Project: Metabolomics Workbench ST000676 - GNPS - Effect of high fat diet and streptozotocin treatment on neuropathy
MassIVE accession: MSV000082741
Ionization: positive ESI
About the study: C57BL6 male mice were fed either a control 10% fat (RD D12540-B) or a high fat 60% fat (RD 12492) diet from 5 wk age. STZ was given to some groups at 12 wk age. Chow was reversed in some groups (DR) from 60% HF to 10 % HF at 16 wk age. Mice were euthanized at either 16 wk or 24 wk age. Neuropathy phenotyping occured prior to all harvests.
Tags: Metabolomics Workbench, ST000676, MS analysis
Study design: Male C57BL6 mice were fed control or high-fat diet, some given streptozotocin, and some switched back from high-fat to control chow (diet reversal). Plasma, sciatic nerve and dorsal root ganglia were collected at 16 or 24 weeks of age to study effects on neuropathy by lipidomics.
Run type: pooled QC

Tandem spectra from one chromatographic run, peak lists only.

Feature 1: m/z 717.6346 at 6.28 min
- 125.0002; I=7
- 184.0733; I=100
- 576.5058; I=5
- 699.5802; I=18
- 715.3068; I=9

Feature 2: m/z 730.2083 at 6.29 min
- 184.0730; I=100
- 185.0788; I=7
- 308.2946; I=10
- 310.3071; I=9
- 532.5058; I=5
- 712.6002; I=6

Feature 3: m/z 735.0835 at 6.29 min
- 125.0005; I=4
- 184.0733; I=100
- 185.0763; I=31
- 186.0771; I=14

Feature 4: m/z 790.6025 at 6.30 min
- 184.0733; I=7
- 605.5496; I=100
- 649.5197; I=11
- 732.5534; I=45

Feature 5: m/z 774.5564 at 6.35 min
- 184.0741; I=2
- 339.2898; I=3
- 340.2935; I=4
- 341.2957; I=2
- 385.2734; I=2
- 386.2790; I=2
- 387.2833; I=3
- 388.2618; I=1
- 389.2644; I=1
- 589.5517; I=30
- 633.5215; I=19
- 774.5450; I=100

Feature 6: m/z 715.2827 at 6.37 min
- 184.0752; I=13
- 264.2782; I=7
- 574.4804; I=100
- 574.5032; I=15
- 575.5172; I=26
- 600.4971; I=41
- 600.5171; I=41
- 697.5641; I=26
- 697.5755; I=12

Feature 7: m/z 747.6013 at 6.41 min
- 184.0726; I=90
- 185.0747; I=7
- 339.2906; I=8
- 340.2900; I=7
- 603.5322; I=6
- 604.5349; I=100
- 730.5566; I=11

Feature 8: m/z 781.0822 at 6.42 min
- 146.9809; I=16
- 184.0729; I=32
- 465.2246; I=4
- 575.5030; I=21
- 576.5082; I=5
- 580.5250; I=6
- 581.5350; I=8
- 597.4830; I=73
- 598.4867; I=23
- 721.4703; I=100
- 722.4819; I=35
- 722.5543; I=6
- 759.5693; I=5
- 778.0447; I=6

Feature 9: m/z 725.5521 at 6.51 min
- 335.2582; I=8
- 336.2604; I=8
- 337.2723; I=58
- 338.2770; I=52
- 339.2887; I=83
- 340.2925; I=86
- 386.2456; I=44
- 387.2494; I=43
- 388.2601; I=28
- 389.2647; I=29
- 390.2818; I=5
- 460.2803; I=5
- 461.2841; I=6
- 462.2971; I=7
- 463.3011; I=7
- 583.5078; I=7
- 584.5099; I=100
- 707.5176; I=11

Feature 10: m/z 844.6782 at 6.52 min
- 184.0735; I=11
- 659.5928; I=11
- 785.5872; I=9
- 786.5898; I=60
- 826.6721; I=4
- 844.6708; I=100

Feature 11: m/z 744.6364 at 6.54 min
- 264.2690; I=16
- 534.5237; I=6
- 546.5244; I=28
- 564.5347; I=35
- 582.5428; I=5
- 601.5187; I=10
- 602.5224; I=16
- 603.5259; I=100
- 726.5869; I=79

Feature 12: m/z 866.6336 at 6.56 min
- 184.0728; I=5
- 681.5815; I=100
- 808.5833; I=57

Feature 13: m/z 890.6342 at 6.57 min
- 264.2698; I=5
- 612.6088; I=4
- 630.6144; I=38
- 648.6280; I=66
- 687.6322; I=11
- 705.5808; I=46
- 792.6661; I=43
- 810.6770; I=55
- 832.5827; I=7
- 872.6280; I=3
- 890.6249; I=100

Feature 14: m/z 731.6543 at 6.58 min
- 125.0002; I=8
- 184.0730; I=100
- 713.5949; I=20
- 729.2722; I=10

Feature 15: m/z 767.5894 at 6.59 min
- 339.2886; I=6
- 340.2918; I=6
- 625.5180; I=10
- 626.5216; I=100

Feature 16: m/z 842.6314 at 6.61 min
- 184.0733; I=9
- 657.5818; I=60
- 784.5850; I=100

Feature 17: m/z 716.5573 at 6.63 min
- 184.0731; I=19
- 575.5032; I=32
- 716.5536; I=100

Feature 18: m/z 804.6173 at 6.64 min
- 184.0727; I=12
- 605.5499; I=25
- 619.5641; I=12
- 746.5681; I=100

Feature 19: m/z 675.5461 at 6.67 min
- 280.2722; I=5
- 285.2422; I=92
- 286.2458; I=76
- 311.2582; I=82
- 312.2609; I=79
- 364.2599; I=46
- 365.2639; I=40
- 390.2769; I=50
- 391.2790; I=60
- 408.2532; I=6
- 409.2536; I=6
- 434.2646; I=5
- 435.2690; I=5
- 533.4916; I=9
- 534.4937; I=100
- 657.5056; I=12

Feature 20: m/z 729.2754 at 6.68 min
- 184.0740; I=4
- 264.2694; I=29
- 265.2725; I=12
- 530.5281; I=4
- 531.5333; I=12
- 548.5392; I=21
- 549.5436; I=35
- 566.5527; I=6
- 567.5583; I=9
- 710.5942; I=32
- 711.5946; I=100

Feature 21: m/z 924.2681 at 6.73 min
- 221.0846; I=1
- 223.0638; I=2
- 266.9998; I=3
- 281.0509; I=6
- 297.0828; I=2
- 341.0182; I=9
- 355.0706; I=28
- 371.1018; I=28
- 415.0368; I=1
- 429.0892; I=24
- 445.1206; I=18
- 503.1078; I=4
- 519.1385; I=4
- 630.6164; I=2
- 651.1458; I=2
- 792.6675; I=11
- 810.6812; I=4
- 889.2330; I=17
- 890.6349; I=9
- 924.2701; I=100

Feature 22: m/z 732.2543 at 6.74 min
- 184.0738; I=100
- 185.0768; I=8

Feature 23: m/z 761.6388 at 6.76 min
- 86.0980; I=4
- 125.0000; I=10
- 184.0725; I=100
- 184.8565; I=6
- 184.9616; I=6
- 185.0746; I=37
- 496.3392; I=4
- 497.3425; I=5
- 759.1586; I=22

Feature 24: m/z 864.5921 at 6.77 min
- 122.0630; I=1
- 264.2678; I=9
- 279.2539; I=4
- 561.5214; I=21
- 599.4999; I=2
- 604.5951; I=6
- 604.6241; I=2
- 679.5524; I=15
- 723.4760; I=1
- 723.5208; I=2
- 760.5481; I=3
- 763.5872; I=6
- 766.6144; I=8
- 766.6514; I=25
- 766.6854; I=9
- 782.5423; I=5
- 782.5706; I=16
- 784.6706; I=7
- 810.5662; I=3
- 828.5667; I=3
- 846.5935; I=9
- 864.5844; I=100

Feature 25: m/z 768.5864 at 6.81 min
- 184.0731; I=14
- 627.5349; I=47
- 760.5832; I=11
- 768.5809; I=100

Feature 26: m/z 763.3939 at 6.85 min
- 184.0739; I=100
- 185.0770; I=43
- 186.0784; I=29
- 761.1583; I=5

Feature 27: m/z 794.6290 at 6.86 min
- 184.0734; I=30
- 651.5359; I=5
- 652.5356; I=10
- 653.5436; I=100

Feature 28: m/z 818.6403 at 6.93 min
- 184.0733; I=13
- 633.5779; I=15
- 677.5483; I=10
- 760.5837; I=100

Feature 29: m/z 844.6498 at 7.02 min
- 659.5959; I=100
- 786.6004; I=23

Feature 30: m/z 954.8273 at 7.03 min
- 339.2823; I=5
- 601.5188; I=44
- 603.5320; I=19
- 603.5627; I=4
- 659.5726; I=6
- 659.6106; I=8
- 865.7560; I=8
- 883.7726; I=42
- 919.7856; I=9
- 937.8055; I=100
- 954.8153; I=16
